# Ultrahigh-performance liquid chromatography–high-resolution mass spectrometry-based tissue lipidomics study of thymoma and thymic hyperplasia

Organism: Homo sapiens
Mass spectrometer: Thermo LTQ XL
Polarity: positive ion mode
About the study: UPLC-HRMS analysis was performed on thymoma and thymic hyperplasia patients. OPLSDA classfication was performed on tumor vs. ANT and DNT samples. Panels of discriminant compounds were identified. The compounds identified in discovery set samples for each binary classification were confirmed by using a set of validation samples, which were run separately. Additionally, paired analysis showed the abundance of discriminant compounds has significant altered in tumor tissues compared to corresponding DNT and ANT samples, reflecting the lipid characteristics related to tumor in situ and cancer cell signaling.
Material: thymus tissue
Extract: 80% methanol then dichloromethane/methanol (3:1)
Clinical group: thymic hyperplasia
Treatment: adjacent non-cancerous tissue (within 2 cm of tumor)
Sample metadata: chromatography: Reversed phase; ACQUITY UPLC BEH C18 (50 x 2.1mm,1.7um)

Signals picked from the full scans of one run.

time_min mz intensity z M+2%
0.68 432.275 2.1e4 - -
0.68 432.204 1.6e4 - -
0.68 301.285 1.2e4 - -
0.68 241.390 1.1e4 - -
0.68 524.461 7.1e3 - -
0.68 242.239 6.2e3 - -
0.68 446.252 6.0e3 - -
0.69 274.245 3.3e4 - -
0.69 437.173 2.8e4 - -
0.69 200.237 1.8e4 - -
0.69 461.258 1.7e4 - -
0.69 529.324 1.6e4 - -
0.69 461.289 1.5e4 - -
0.69 186.221 1.3e4 - -
0.69 332.315 8.9e3 - -
0.69 442.257 5.6e3 - -
0.71 316.284 5.1e4 - -
0.71 288.289 4.5e4 - -
0.71 494.382 2.4e4 1 -
0.71 686.459 2.1e4 - -
0.71 343.294 1.8e4 - -
0.71 858.218 1.3e4 - -
0.72 196.850 3.6e4 - -
0.72 302.295 3.1e4 - -
0.72 439.189 2.2e4 - -
0.72 386.325 2.0e4 - -
0.72 530.230 1.7e4 - -
0.72 278.247 8.3e3 - -
0.72 351.307 8.2e3 - -
0.72 319.274 7.9e3 - -
0.72 339.299 7.5e3 - -
0.72 538.408 7.1e3 - -
0.72 387.263 6.4e3 - -
0.74 220.112 5.0e4 - -
0.74 434.382 3.4e4 1 -
0.74 280.248 3.3e4 - -
0.74 332.119 1.9e4 - -
0.74 415.293 1.5e4 - -
0.74 350.267 1.4e4 - -
0.74 103.130 1.3e4 - -
